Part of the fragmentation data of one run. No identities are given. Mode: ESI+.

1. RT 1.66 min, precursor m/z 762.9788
         M/Z      int [%]
-------------------------
    762.9792          100
    760.5359            5
    703.2831            3
    616.1804           14
    544.3360            1
    528.8117            2
    528.3776            2
    522.3551            3
    520.3232            2
    519.3215            2
    518.3231            9
    515.3154            7
    496.3455            6
    485.2612            4
    478.3254            4
    459.2451            3
    184.0759            3
    104.1078            4

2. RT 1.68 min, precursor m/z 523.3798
         M/Z      int [%]
-------------------------
    521.6983            3
    505.3493           55
    478.2213            2
    446.2766            3
    340.2945            5
    185.0765           30
    184.0735          100
    124.9999            6
    105.1104            5
    104.1076           18
     86.0969            4

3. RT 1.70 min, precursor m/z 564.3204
         M/Z      int [%]
-------------------------
    564.3202          100
    562.5142            2
    547.3231            2
    547.2699           19
    546.4192            2
    523.0932            3
    519.2015            2
    477.2211            4
    435.1725            4
    413.1978           14
    340.2537           13
    339.2514           14
    279.1227            4
    247.1742            2
    183.0414            2
    133.0640            5
    119.0834            5
     88.1135           22

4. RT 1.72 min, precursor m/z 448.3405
         M/Z      int [%]
-------------------------
    448.3360          100
    431.2555           12
    431.1716           11
    430.3470            7
    415.2431            8
    403.2644            5
    403.2377            5
    403.2255           10
    389.2626           16
    348.7194           24
    340.2094           17
    329.1597           20
    185.0784           10
    177.1121           19
    133.0863           14
    129.0169           12
     89.0602           14
     88.1145            8

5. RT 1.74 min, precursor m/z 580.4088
         M/Z      int [%]
-------------------------
    580.4070           14
    522.3550          100
    504.3444            7
    184.0730           11

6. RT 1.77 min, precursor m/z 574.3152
         M/Z      int [%]
-------------------------
    574.3222           57
    557.2930          100
    539.2786            6
    533.3440            2
    514.2119           10
    492.3483            6
    458.1632            4
    423.2280            6
    423.2153            4
    421.2051           24
    289.1496            2
    271.1327            5
    253.1212            3
    239.1082            4
    235.1442            3
    184.0812            3
    133.0666            3
    119.0845           27

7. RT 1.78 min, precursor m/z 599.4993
         M/Z      int [%]
-------------------------
    599.4966           40
    319.1945          100
     59.0633            6

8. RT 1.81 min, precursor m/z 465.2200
         M/Z      int [%]
-------------------------
    465.2218           28
    448.3469            9
    412.3361            7
    331.1466           54
    313.1371           13
    299.1193            8
    281.1096           15
    259.0158            9
    237.1640           25
    235.1477          100
    225.0687            6
    223.1672            6
    223.1444            8
    220.1252           34
    213.0481            8
    197.0740            7
    147.0231            8
    119.0876            7

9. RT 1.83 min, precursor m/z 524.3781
         M/Z      int [%]
-------------------------
    507.4005           12
    507.2455            7
    506.3514           60
    506.3253            8
    463.2400            7
    463.2202           10
    404.1772           20
    341.2985            6
    331.1432            6
    235.1480            7
    198.0869            9
    186.0797           32
    185.0775           45
    184.0735          100
    125.0037            9
    105.1120           11
    104.1068           21
     59.0633           16

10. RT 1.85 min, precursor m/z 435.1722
         M/Z      int [%]
-------------------------
    435.1666          100
    418.2438            2
    417.1560            2
    379.1089           11
    352.1838            2
    334.1694            3
    319.1902            2
    229.0003           52
    215.0798            3
    211.0546            1
    183.0426           20
    165.0312           13
    159.0192            3
    147.0191            4
    135.0184            1
    129.0100            1
    117.0108            6
     83.0499            2

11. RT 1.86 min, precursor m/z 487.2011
         M/Z      int [%]
-------------------------
    487.2000          100
    452.3828            1
    428.2920            2
    427.2877            1
    353.1290            9
    275.1330            1
    219.0522           12

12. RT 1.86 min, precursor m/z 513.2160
         M/Z      int [%]
-------------------------
    513.2111           40
    457.1514          100
    184.0719            2

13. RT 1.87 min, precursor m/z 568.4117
         M/Z      int [%]
-------------------------
    568.4083           15
    510.3552          100
    492.3435            7
    184.0733           12
    104.1076            2

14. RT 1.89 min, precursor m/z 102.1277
         M/Z      int [%]
-------------------------
    102.1296          100
     74.0990            2
     60.0834           25
     60.0474           45
     59.8998            1
     58.0676            4

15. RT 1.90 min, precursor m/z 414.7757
         M/Z      int [%]
-------------------------
    414.7769          100
    331.1411            3
    319.1873            6
    309.2147           37
    296.0638            4
    296.0521            8
    240.0991           18
    208.0097            2
    192.9622           12
    184.0716           25
    162.9486           17
    136.9275            6
    119.0891           16
    118.9193            7
    112.9892           10
    104.1097            3
     86.0975            2
     86.0903            2

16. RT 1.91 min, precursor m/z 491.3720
         M/Z      int [%]
-------------------------
    491.3709           23
    435.1703          100
    417.1585            2
    379.1099            8
    229.0023           42
    211.1330            2
    183.0419           14
    165.0305            9
    147.0197            3
    117.0098            5

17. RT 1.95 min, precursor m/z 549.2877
         M/Z      int [%]
-------------------------
    532.2777          100
    531.3639            5
    504.2591            6
    490.2422            7
    489.2217            2
    437.1936            5
    433.1547            3
    412.1839            3
    398.2058            8
    397.2007            3
    264.1289            4
    263.1283            5
    184.0737            8
    133.0640            5
    120.0896            8
    119.0858           20
    104.1077            3
     59.0626            5

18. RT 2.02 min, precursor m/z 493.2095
         M/Z      int [%]
-------------------------
    493.2108            5
    433.1552          100
    377.0915           37
    335.1775           30
    321.0295           18
    279.1140           15
    271.2059           11
    243.1738            2
    223.0510           12
    215.1425            7
    213.1642            3

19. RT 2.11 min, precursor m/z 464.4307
         M/Z      int [%]
-------------------------
    464.4314          100
    447.3456           11
    447.3224            4
    447.2311            2
    446.3170            3
    446.3032           10
    429.3361           15
    429.3076            3
    411.3282           10
    401.3474            5
    390.2818            7
    345.1989            4
    310.3095           15
    292.2970           26
    223.1697            3
    223.0548            4
    171.1371           54
     88.1131           68

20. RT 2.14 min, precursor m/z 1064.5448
         M/Z      int [%]
-------------------------
   1064.5452           16
   1004.6372            2
    576.3317          100
    554.2634            2
    534.3355            3
    531.2743           16
    397.2057            2

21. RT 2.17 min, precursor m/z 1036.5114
         M/Z      int [%]
-------------------------
   1036.5095           43
    548.3000           37
    531.2752          100
    411.1823            3
    397.2001            5
    307.1185            2
    119.0856            3

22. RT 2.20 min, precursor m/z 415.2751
         M/Z      int [%]
-------------------------
    355.2504            5
    355.2150           16
    313.2065            2
    295.1947          100
    119.0862            2

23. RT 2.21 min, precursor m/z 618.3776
         M/Z      int [%]
-------------------------
    618.3826          100
    616.5026            4
    576.4584            3
    559.1805            3
    558.4525           10
    558.3477            4
    531.2846            3
     88.1135           49

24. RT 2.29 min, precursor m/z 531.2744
         M/Z      int [%]
-------------------------
    531.2747          100
    472.3090            4
    471.3018            1
    411.1808            6
    397.2008            7
    307.1165            4
    279.1228            2
    263.1281            6
    243.1022            2
    237.1615            1
    235.1462            3
    135.0791            1
    133.0642            8
    119.0857           42

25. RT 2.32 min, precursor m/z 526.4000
         M/Z      int [%]
-------------------------
    508.3681           80
    506.3692            4
    343.3108            6
    186.0782           34
    185.0760           44
    184.0735          100
    124.9999            6
    105.1096            8
    104.1072           25
     86.0978            5

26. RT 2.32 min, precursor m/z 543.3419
         M/Z      int [%]
-------------------------
    543.3467          100
    513.8059            4
    506.3593           13
    506.2853            3
    504.8133            2
    485.2225            2
    483.1981            1
    459.2302            1
    459.2097            2
    447.2169            2
    395.1783            1
    341.3044            4
    330.2143            1
    329.2105            2
    236.9803            1
    104.1075            9
     86.0983            1
     59.0647            2

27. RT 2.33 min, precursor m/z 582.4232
         M/Z      int [%]
-------------------------
    582.4258           13
    524.3722          100
    506.3597            8
    184.0734           11
    104.1075            2

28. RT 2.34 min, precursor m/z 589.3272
         M/Z      int [%]
-------------------------
    589.3278          100
    587.4603            1
    546.3557            1
    531.2753            1
     59.0628           15

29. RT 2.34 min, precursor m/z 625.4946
         M/Z      int [%]
-------------------------
    590.5007            3
    563.3298            3
    526.3837            3
    525.3711           17
    524.3723          100
    507.3614            3
    506.3614            6
    343.2026            4
    184.0726            9
    104.1079            5

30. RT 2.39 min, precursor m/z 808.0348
         M/Z      int [%]
-------------------------
    808.0342           24
    547.3588            4
    546.3527          100
    487.2781           20

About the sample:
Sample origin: Homo sapiens
Study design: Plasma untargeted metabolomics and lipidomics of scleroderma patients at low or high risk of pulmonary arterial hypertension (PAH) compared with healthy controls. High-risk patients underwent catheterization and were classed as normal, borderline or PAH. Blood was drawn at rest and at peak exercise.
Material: plasma
Method: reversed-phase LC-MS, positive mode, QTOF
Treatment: rest
Clinical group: scleroderma with PAH
Study: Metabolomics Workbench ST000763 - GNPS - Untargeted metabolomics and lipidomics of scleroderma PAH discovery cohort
